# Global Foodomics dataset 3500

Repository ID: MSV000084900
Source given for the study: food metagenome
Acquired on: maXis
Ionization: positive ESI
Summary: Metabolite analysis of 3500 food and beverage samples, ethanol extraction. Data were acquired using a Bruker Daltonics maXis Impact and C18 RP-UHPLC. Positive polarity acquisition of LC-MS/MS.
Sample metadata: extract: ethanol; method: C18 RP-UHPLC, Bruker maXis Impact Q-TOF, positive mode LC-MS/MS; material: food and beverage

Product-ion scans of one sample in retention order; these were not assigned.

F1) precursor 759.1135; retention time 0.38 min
- dominant [over 50%]: 622.029
- intermediate [15 to 50%]: 121.063 623.033 138.091
- minor [up to 15%]: 122.066 275.106 276.109

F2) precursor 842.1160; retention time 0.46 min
- dominant [over 50%]: 622.029 204.064
- intermediate [15 to 50%]: 221.091
- minor [up to 15%]: 623.031 205.068 162.054

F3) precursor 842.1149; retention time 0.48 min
- dominant [over 50%]: 622.029 204.064
- intermediate [15 to 50%]: 221.091 623.033
- minor [up to 15%]: 205.067 222.093 162.054

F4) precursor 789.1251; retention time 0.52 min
- dominant [over 50%]: 622.026 151.074
- intermediate [15 to 50%]: 168.099
- minor [up to 15%]: 152.076 623.028 204.063 479.122 221.086 624.032 243.072 277.047

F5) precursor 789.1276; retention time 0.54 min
- dominant [over 50%]: 151.074 622.031
- intermediate [15 to 50%]: 168.101
- minor [up to 15%]: 623.035 221.090 204.059 243.074 169.101 152.076 150.089 479.117 539.998

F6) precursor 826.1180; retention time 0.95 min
- dominant [over 50%]: 622.028
- intermediate [15 to 50%]: 188.069 623.030
- minor [up to 15%]: 205.095 209.077 644.009 189.071

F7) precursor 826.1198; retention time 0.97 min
- dominant [over 50%]: 622.028
- intermediate [15 to 50%]: 188.069
- minor [up to 15%]: 623.029 205.097 146.058 624.031

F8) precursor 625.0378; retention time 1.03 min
- dominant [over 50%]: 622.028
- intermediate [15 to 50%]: 623.031
- minor [up to 15%]: 540.005 477.988 558.018

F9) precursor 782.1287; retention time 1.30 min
- dominant [over 50%]: 144.080
- intermediate [15 to 50%]: 622.028 161.106
- minor [up to 15%]: 145.083 623.028 159.059

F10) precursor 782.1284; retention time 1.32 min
- dominant [over 50%]: 144.079
- intermediate [15 to 50%]: 622.032 161.106
- minor [up to 15%]: 145.084 623.024 159.060

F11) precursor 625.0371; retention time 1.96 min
- dominant [over 50%]: 622.029
- intermediate [15 to 50%]: 623.031
- minor [up to 15%]: 540.006 477.988 558.016

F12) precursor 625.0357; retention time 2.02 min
- dominant [over 50%]: 622.029
- intermediate [15 to 50%]: 623.032
- minor [up to 15%]: 540.006 477.989 558.016

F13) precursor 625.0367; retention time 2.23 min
- dominant [over 50%]: 622.029
- intermediate [15 to 50%]: 623.032
- minor [up to 15%]: 540.006 477.989 558.016

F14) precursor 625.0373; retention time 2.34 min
- dominant [over 50%]: 622.029
- intermediate [15 to 50%]: 623.032
- minor [up to 15%]: 540.006 477.989 558.016

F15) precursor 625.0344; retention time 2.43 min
- dominant [over 50%]: 622.029
- intermediate [15 to 50%]: 623.031
- minor [up to 15%]: 540.005 477.988 558.016

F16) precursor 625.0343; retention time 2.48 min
- dominant [over 50%]: 622.029
- intermediate [15 to 50%]: 623.032
- minor [up to 15%]: 540.006 477.989 558.017

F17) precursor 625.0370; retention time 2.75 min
- dominant [over 50%]: 622.029
- intermediate [15 to 50%]: 623.032
- minor [up to 15%]: 540.006 477.989 558.016

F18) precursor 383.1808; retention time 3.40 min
- dominant [over 50%]: 164.069 324.084
- intermediate [15 to 50%]: 163.039 182.081 134.058 136.074 366.093
- minor [up to 15%]: 165.072 367.099 282.075 110.059 181.082 325.087 214.050

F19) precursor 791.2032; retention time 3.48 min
- dominant [over 50%]: 483.091
- intermediate [15 to 50%]: 303.050 484.098
- minor [up to 15%]: 304.053 485.096 417.170 465.073 85.029

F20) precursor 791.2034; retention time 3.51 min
- dominant [over 50%]: 483.092
- intermediate [15 to 50%]: 484.095 303.049
- minor [up to 15%]: 485.099 304.050 417.176

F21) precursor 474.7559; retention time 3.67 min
- dominant [over 50%]: 177.053
- intermediate [15 to 50%]: 314.138 121.064
- minor [up to 15%]: 145.026 178.055 315.141 86.093 372.699 474.755 404.211 84.043 349.200 175.119 348.705

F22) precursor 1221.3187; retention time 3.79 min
- dominant [over 50%]: 303.049
- intermediate [15 to 50%]: 465.102 304.052
- minor [up to 15%]: 466.106 611.160

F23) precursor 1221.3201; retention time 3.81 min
- dominant [over 50%]: 303.049
- intermediate [15 to 50%]: 465.102 304.052
- minor [up to 15%]: 466.106 129.053 305.055 147.064

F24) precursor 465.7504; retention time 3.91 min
- dominant [over 50%]: 303.049
- intermediate [15 to 50%]: 304.052
- minor [up to 15%]: 339.695 86.095 209.080 295.151 396.238 177.053

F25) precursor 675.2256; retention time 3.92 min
- dominant [over 50%]: 675.226
- intermediate [15 to 50%]: 317.083
- minor [up to 15%]: 177.050 345.148 341.158 673.178 651.880 167.074 283.117 127.037 403.196 209.074

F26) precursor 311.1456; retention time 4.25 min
- dominant [over 50%]: 177.053 145.027 121.062
- intermediate [15 to 50%]: 117.033
- minor [up to 15%]: 93.068 91.053 149.059 156.074 103.053 123.079 153.052 163.070 309.128 134.033

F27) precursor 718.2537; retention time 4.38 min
- dominant [over 50%]: 191.069
- intermediate [15 to 50%]: 209.078 151.036 387.142 181.048 137.059 355.119 263.090
- minor [up to 15%]: 149.058 192.072 177.052 223.040 181.084 441.248

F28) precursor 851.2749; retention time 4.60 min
- dominant [over 50%]: 851.275
- intermediate [15 to 50%]: 493.134
- minor [up to 15%]: 177.055 617.186 123.043 494.134 209.077 309.101 497.023

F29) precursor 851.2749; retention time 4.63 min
- dominant [over 50%]: 851.275
- intermediate [15 to 50%]: 493.131
- minor [up to 15%]: 177.053 494.127 209.081 227.128 169.021

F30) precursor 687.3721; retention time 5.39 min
- dominant [over 50%]: 687.373
- intermediate [15 to 50%]: 685.318 509.285
- minor [up to 15%]: 525.320 510.291 185.041 526.320 465.294 481.330 197.080 466.298 195.098 199.021 186.046

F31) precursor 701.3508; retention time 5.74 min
- dominant [over 50%]: 701.353 525.317
- intermediate [15 to 50%]: 209.078 526.326
- minor [up to 15%]: 481.327 197.078 137.057 193.083 223.092 109.063 224.104 199.019 311.148 399.203

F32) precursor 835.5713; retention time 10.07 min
- dominant [over 50%]: 335.257
- intermediate [15 to 50%]: 336.260 261.219 613.481
- minor [up to 15%]: 595.474 337.271 237.108 596.473 259.204 123.040 123.115 197.076 614.483 137.056

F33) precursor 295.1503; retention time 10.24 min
- dominant [over 50%]: 179.066 237.108
- intermediate [15 to 50%]: 195.098 293.132 295.150 235.094 137.093 123.080 123.039
- minor [up to 15%]: 147.115 293.168 109.099 137.058 111.044

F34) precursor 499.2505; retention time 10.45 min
- dominant [over 50%]: 123.040 160.075
- intermediate [15 to 50%]: 159.090 181.083 137.055 195.096 237.109 177.100 209.076 179.067 223.092 193.081 311.145 179.105

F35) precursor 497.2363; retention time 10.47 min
- dominant [over 50%]: 160.074 123.040 159.090 237.108
- intermediate [15 to 50%]: 177.101 181.082 193.082 223.092 209.077 123.080 137.057 179.102 235.129 195.098

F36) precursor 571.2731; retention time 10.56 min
- dominant [over 50%]: 123.040 209.076 197.076 181.082
- intermediate [15 to 50%]: 295.151 137.056 195.099 323.144 311.147 237.107 325.160 255.117 329.154 251.126

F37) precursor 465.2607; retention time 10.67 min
- dominant [over 50%]: 465.265
- intermediate [15 to 50%]: 210.101 408.193 211.106 254.151
- minor [up to 15%]: 123.040 237.108 193.083 407.200 303.143 223.095 123.080 295.152 195.094

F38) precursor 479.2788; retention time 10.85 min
- dominant [over 50%]: 479.279
- intermediate [15 to 50%]: 224.118 123.040 225.123 254.153 422.211
- minor [up to 15%]: 181.084 235.128 123.079 226.130 421.202 237.108 303.147 91.053

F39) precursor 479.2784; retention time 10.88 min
- dominant [over 50%]: 479.280
- intermediate [15 to 50%]: 224.117 225.124 422.208
- minor [up to 15%]: 421.201 254.153 91.053 181.083 374.220 226.128 193.080 123.040 106.064 423.215

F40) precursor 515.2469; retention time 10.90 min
- dominant [over 50%]: 123.040 181.082 237.109
- intermediate [15 to 50%]: 197.076 137.056 123.079 193.081 209.075 253.102 97.064 223.095 267.118 179.065 239.087

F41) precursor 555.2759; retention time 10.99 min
- dominant [over 50%]: 160.074 159.090 177.100 123.040
- intermediate [15 to 50%]: 237.108 181.083 195.100 209.078 295.114 137.056 235.130 193.082 323.145 311.147

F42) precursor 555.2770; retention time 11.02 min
- dominant [over 50%]: 160.074 159.090 177.101
- intermediate [15 to 50%]: 123.039 535.462 181.081
- minor [up to 15%]: 553.471 237.108 161.080 267.119 311.146 197.078 209.077 137.056

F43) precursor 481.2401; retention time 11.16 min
- dominant [over 50%]: 479.281
- intermediate [15 to 50%]: 237.108 123.040 224.115 225.123 193.082 123.078 181.082 235.128
- minor [up to 15%]: 179.066 137.055 374.220 295.150 251.122

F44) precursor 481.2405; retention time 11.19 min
- dominant [over 50%]: 479.279
- intermediate [15 to 50%]: 224.116 225.126 237.107 123.040 254.152 181.083 99.042 123.080 121.062 177.088 481.238 422.208 209.076

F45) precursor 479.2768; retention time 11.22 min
- dominant [over 50%]: 479.279
- intermediate [15 to 50%]: 224.118 123.039 251.124 181.083 123.078 237.106 225.122 179.066 193.082 111.079 109.098
- minor [up to 15%]: 221.113 293.136

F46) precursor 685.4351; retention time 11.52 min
- dominant [over 50%]: 685.436
- minor [up to 15%]: 123.040 209.078 137.056 329.154 193.080 197.077 181.082 323.145 237.108 397.182 341.154 385.178 251.125

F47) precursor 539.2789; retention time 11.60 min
- dominant [over 50%]: 282.277
- intermediate [15 to 50%]: 237.109 181.080 123.040 193.082 283.279 123.078 299.305 537.255 223.094 251.123 195.098 281.293 179.066

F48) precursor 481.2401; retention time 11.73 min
- dominant [over 50%]: 479.277 123.040 237.109
- intermediate [15 to 50%]: 224.117 123.078 193.081 181.083 235.128 195.098 179.067 137.057 481.243 221.111 121.060

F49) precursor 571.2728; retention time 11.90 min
- dominant [over 50%]: 160.074 159.090 123.040
- intermediate [15 to 50%]: 237.108 177.098 137.056 123.079 209.077 197.078 251.124 195.097 327.141 295.151 295.116

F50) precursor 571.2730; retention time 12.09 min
- dominant [over 50%]: 123.040 209.076 237.109 197.077 329.155 195.098
- intermediate [15 to 50%]: 181.082 295.149 137.055 179.065 267.117 253.102 223.092 283.113

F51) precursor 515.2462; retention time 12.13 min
- dominant [over 50%]: 123.040 197.076 209.077
- intermediate [15 to 50%]: 237.107 181.081 195.097 253.102 137.056 223.094 267.119 271.114 283.111 193.082 251.124

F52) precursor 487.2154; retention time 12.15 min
- dominant [over 50%]: 209.076 123.041 197.076
- intermediate [15 to 50%]: 237.108 181.082 251.126 283.116 269.134 137.054 165.052 255.120 195.096 223.091 271.112

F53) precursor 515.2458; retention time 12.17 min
- dominant [over 50%]: 123.040 237.108 209.078
- intermediate [15 to 50%]: 137.057 197.077 181.082 193.082 267.120 179.066 255.118 195.098 295.151 251.124 311.145

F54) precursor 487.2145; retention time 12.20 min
- dominant [over 50%]: 209.076 123.040
- intermediate [15 to 50%]: 197.077 137.056 181.083 223.093 237.108 267.117 281.135 165.050 265.103 211.091 255.120 193.081

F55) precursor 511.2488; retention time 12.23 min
- dominant [over 50%]: 123.040 237.110 209.077 267.120
- intermediate [15 to 50%]: 251.124 179.066 509.263 181.083 137.055 193.083 197.078 249.106 195.099 223.093

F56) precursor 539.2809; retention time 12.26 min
- dominant [over 50%]: 123.040 282.279 295.150 237.109
- intermediate [15 to 50%]: 295.113 193.082 181.081 137.056 267.119 209.076 293.134 251.122 537.263 253.102

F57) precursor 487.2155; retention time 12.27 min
- dominant [over 50%]: 209.076 123.039
- intermediate [15 to 50%]: 197.078 267.118 179.065 237.108 137.056 283.114 195.098 223.092 193.080 181.081 165.050 297.128

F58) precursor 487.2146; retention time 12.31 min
- dominant [over 50%]: 209.077 123.040 197.078
- intermediate [15 to 50%]: 181.080 137.056 267.118 283.114 223.093 255.118 179.066 237.105 193.083 251.124 281.134

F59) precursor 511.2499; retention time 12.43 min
- dominant [over 50%]: 123.040 237.109
- intermediate [15 to 50%]: 267.119 193.081 209.077 137.055 179.066 181.081 197.076 511.253 121.060 251.125 195.097 223.092

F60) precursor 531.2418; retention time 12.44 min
- dominant [over 50%]: 123.040 197.077
- intermediate [15 to 50%]: 181.082 211.092 271.114 193.082 255.119 237.107 223.092 137.055 209.076 267.119 529.457 251.124

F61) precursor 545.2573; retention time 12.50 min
- dominant [over 50%]: 123.040 209.077 197.078
- intermediate [15 to 50%]: 267.120 283.113 193.083 195.096 237.108 137.055 543.436 181.082 211.092 295.153 207.099

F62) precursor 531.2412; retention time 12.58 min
- dominant [over 50%]: 123.040 197.078 181.082 137.055
- intermediate [15 to 50%]: 193.083 267.118 237.108 209.078 211.092 223.093 255.118 271.112 179.066 529.455

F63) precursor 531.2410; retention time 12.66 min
- dominant [over 50%]: 123.040 197.077
- intermediate [15 to 50%]: 209.076 193.081 529.418 211.092 137.055 181.081 195.097 223.092 237.108 253.103 255.118 267.117

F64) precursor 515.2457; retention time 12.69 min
- dominant [over 50%]: 123.040 197.077 209.078 137.055 181.083 237.109 195.098
- intermediate [15 to 50%]: 267.118 193.081 271.113 179.066 295.149 251.124 513.267

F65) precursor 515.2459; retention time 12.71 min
- dominant [over 50%]: 123.040 237.108 209.077
- intermediate [15 to 50%]: 137.055 195.097 181.080 197.076 267.118 223.091 271.114 179.067 283.114 235.127 513.267

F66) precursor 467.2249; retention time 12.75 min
- dominant [over 50%]: 123.040 209.078 237.108 193.082
- intermediate [15 to 50%]: 235.130 465.233 179.067 467.221 223.093 163.072 267.119 177.087 221.113 251.124

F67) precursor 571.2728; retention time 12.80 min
- dominant [over 50%]: 123.040 209.076 137.055 237.109 197.075 181.080
- intermediate [15 to 50%]: 179.066 195.097 329.154 193.081 311.145 223.091 267.119 211.093

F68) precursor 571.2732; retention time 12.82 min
- dominant [over 50%]: 123.041 137.055 209.076 197.077 237.110
- intermediate [15 to 50%]: 311.146 255.119 195.097 295.150 267.119 179.067 329.150 265.104 181.081

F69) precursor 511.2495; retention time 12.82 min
- dominant [over 50%]: 123.040 209.077 267.120
- intermediate [15 to 50%]: 181.082 237.106 251.123 137.056 221.113 197.075 179.065 511.253 195.098 509.262 193.083

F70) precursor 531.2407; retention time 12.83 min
- dominant [over 50%]: 197.078 123.040 137.056 209.077 211.093
- intermediate [15 to 50%]: 181.081 251.124 253.105 193.081 529.450 255.117 529.426 237.108 329.155

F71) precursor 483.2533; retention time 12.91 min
- dominant [over 50%]: 123.040 237.108 209.077 193.082 137.056
- intermediate [15 to 50%]: 295.149 223.093 179.065 181.084 195.096 235.127 483.257 251.122 197.078

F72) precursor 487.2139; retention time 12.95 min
- dominant [over 50%]: 209.076 123.040 197.076
- intermediate [15 to 50%]: 223.092 137.057 283.113 267.120 181.081 179.067 237.108 297.131 195.097 265.104 193.081

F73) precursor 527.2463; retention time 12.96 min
- dominant [over 50%]: 123.040 209.077
- intermediate [15 to 50%]: 197.077 237.108 295.150 283.114 267.117 193.081 181.083 137.054 223.093 265.105 179.066 251.122

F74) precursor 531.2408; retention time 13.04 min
- dominant [over 50%]: 123.040 137.056 209.077
- intermediate [15 to 50%]: 197.077 271.113 181.083 223.094 195.097 193.083 179.065 165.051 529.451 283.115 237.110

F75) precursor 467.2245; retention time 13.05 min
- dominant [over 50%]: 123.041 465.230 209.076
- intermediate [15 to 50%]: 237.107 193.081 223.093 267.120 181.082 163.073 265.104 465.284 283.115 195.098 295.154

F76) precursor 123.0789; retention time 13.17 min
- dominant [over 50%]: 123.079 121.087 106.064
- intermediate [15 to 50%]: 107.071 79.053 120.079
- minor [up to 15%]: 77.038 108.056 107.048 95.048 80.057 83.060 81.069 105.043
